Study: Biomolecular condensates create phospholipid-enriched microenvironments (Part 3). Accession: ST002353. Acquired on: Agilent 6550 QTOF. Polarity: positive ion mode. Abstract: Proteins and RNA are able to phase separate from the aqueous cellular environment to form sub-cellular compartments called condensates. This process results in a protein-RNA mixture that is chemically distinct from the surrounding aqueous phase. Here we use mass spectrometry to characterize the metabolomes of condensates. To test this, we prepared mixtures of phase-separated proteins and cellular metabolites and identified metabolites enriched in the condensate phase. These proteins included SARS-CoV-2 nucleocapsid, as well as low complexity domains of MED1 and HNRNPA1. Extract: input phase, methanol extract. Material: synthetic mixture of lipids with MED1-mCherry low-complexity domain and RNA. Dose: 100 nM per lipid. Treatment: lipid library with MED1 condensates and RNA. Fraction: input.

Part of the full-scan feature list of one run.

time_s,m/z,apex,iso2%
45,371.075,1.4e5,-
47,235.093,1.9e5,-
47,247.093,6.0e4,-
48,294.102,3.4e6,-
48,159.077,1.0e5,-
49,189.087,2.3e5,-
49,187.072,1.3e5,-
49,132.066,7.2e4,-
49,131.082,7.0e4,-
52,773.587,1.3e5,-
56,294.206,4.9e5,-
56,311.198,2.0e5,-
56,266.212,1.0e5,-
56,415.212,1.0e5,-
56,295.205,9.8e4,-
59,674.463,1.2e5,-
59,335.011,8.0e4,-
60,502.341,6.7e4,-
60,408.369,6.2e4,-
60,474.309,6.1e4,-
60,422.384,5.8e4,-
61,466.410,1.0e5,-
61,394.353,6.4e4,-
62,452.395,1.2e5,-
62,438.379,1.1e5,-
62,532.353,8.7e4,-
62,488.318,8.0e4,-
62,424.364,7.3e4,-
62,475.299,6.2e4,-
62,518.336,6.0e4,-
62,675.466,5.4e4,-
64,496.421,1.7e5,-
64,510.437,1.6e5,-
65,310.202,8.5e5,-
65,482.405,1.4e5,-
65,468.390,1.0e5,-
65,292.191,9.4e4,-
65,792.629,8.5e4,-
65,335.331,5.8e4,-
66,311.197,2.1e5,-
66,554.463,1.5e5,-
66,321.315,9.4e4,-
66,60.044,8.8e4,-
67,540.447,1.6e5,-
67,238.144,8.3e4,-
67,354.229,6.8e4,-
68,237.113,5.9e5,-
68,526.432,1.3e5,-
68,209.117,8.2e4,-
69,220.170,1.1e5,-
69,512.417,9.5e4,-
69,277.181,7.6e4,-
69,351.227,6.9e4,-
70,584.473,1.5e5,-
70,598.489,1.5e5,-
70,250.987,5.6e4,-
70,59.059,5.5e4,-
71,504.325,3.2e6,5
71,487.298,5.9e5,-
71,545.351,4.1e5,8
71,565.275,1.7e5,10
71,642.515,1.7e5,-
71,570.457,1.6e5,-
71,556.443,1.0e5,-
71,973.587,7.8e4,-
71,582.301,7.4e4,-
72,628.500,1.6e5,-
72,614.484,1.4e5,-
72,686.541,1.1e5,-
72,672.526,9.8e4,-
72,600.469,9.2e4,-
74,930.191,7.3e4,-
76,927.426,1.5e5,19
77,869.375,3.3e6,16
77,1177.459,2.1e5,25
77,801.553,1.1e5,15
80,663.455,1.2e6,10
80,902.396,5.0e5,15
80,1344.575,9.1e4,-
80,680.480,7.6e4,11
81,885.370,1.9e6,17
81,654.332,1.3e5,9
84,452.323,7.7e5,4
84,502.317,6.7e5,9
84,485.291,6.6e5,6
84,392.255,3.9e5,-
84,543.343,8.6e4,-
87,393.288,2.0e7,3
87,376.261,9.4e6,3
87,751.514,2.2e6,12
87,226.180,6.3e5,-
87,768.540,5.9e5,11
87,675.677,2.8e5,13
87,244.192,2.3e5,-
87,773.495,7.9e4,-
87,198.185,6.8e4,-
88,338.343,3.5e6,3
88,209.154,8.5e4,-
89,399.250,1.3e5,-
89,398.242,1.2e5,-
89,696.235,6.7e4,-
89,310.310,6.6e4,-
90,354.336,7.8e4,-
91,336.326,3.8e5,-
91,352.321,1.7e5,-
91,387.189,9.3e4,-
92,350.323,8.3e4,-
92,421.318,5.8e4,-
93,294.206,3.7e5,-
93,448.363,1.9e5,-
93,266.211,1.1e5,-
93,370.331,7.0e4,-
93,277.179,6.7e4,-
94,394.352,5.4e5,3
94,377.326,1.8e5,-
94,408.368,5.6e4,-
95,492.389,2.0e5,-
95,380.337,7.9e4,-
95,280.263,7.1e4,-
95,458.348,6.9e4,-
95,256.227,5.8e4,-
96,466.410,1.6e5,-
96,330.032,8.3e4,-
97,438.380,1.2e6,4
97,228.196,1.2e6,1
97,452.395,3.5e5,-
97,536.415,1.6e5,-
97,420.332,1.2e5,-
97,211.169,6.3e4,-
97,193.158,5.8e4,-
98,424.364,5.9e5,4
98,310.202,5.4e5,3
98,237.112,3.1e5,-
98,279.093,2.8e5,-
98,294.178,1.7e5,-
98,214.180,9.3e4,-
98,552.483,8.6e4,-
98,471.379,5.5e4,-
99,510.437,2.1e5,-
99,502.374,1.1e5,-
99,524.452,7.9e4,-
99,200.165,6.4e4,-
99,283.061,5.6e4,-
99,343.188,5.5e4,-
100,482.406,1.2e6,5
100,181.026,8.0e5,-
100,496.422,6.4e5,-
100,514.055,4.0e5,-
100,198.053,2.6e5,-
100,239.079,1.1e5,-
100,518.361,9.4e4,-
100,360.043,7.5e4,-
100,580.442,6.4e4,-
101,362.059,2.9e6,17
101,208.047,1.9e6,8
101,569.098,1.6e6,27
101,468.390,1.0e6,-
101,179.020,6.3e5,-
101,434.313,2.4e5,5
101,554.463,1.8e5,-
101,437.374,1.2e5,-
101,546.400,1.1e5,-
101,149.009,8.3e4,-
102,526.432,1.2e6,-
102,570.458,9.9e5,-
102,512.417,9.5e5,-
102,584.474,6.4e5,-
102,556.442,6.3e5,-
102,540.448,6.1e5,-
102,154.086,1.1e5,-
103,614.483,5.5e5,-
103,628.499,4.6e5,-
103,343.259,3.0e5,-
103,728.588,1.7e5,-
103,721.093,9.2e4,-
103,700.556,8.7e4,-
103,220.170,7.0e4,-
104,293.099,1.3e7,2
104,331.054,1.4e5,-
104,686.541,5.7e4,-
105,315.081,5.7e6,2
105,600.468,3.6e5,-
105,772.614,1.4e5,-
105,59.059,8.9e4,-
106,672.526,3.3e5,9
107,658.510,4.2e5,8
107,744.583,9.2e4,-
108,644.495,3.2e5,-
109,816.641,1.7e5,-
110,716.552,2.5e5,9
111,702.536,1.9e5,9
114,688.521,1.1e5,-
115,860.667,6.8e4,-
116,307.113,7.0e4,-
117,351.227,8.3e4,-
117,760.578,7.3e4,-
117,277.181,6.9e4,-
117,287.197,6.3e4,-
118,293.174,1.7e6,-
118,310.202,5.0e5,-
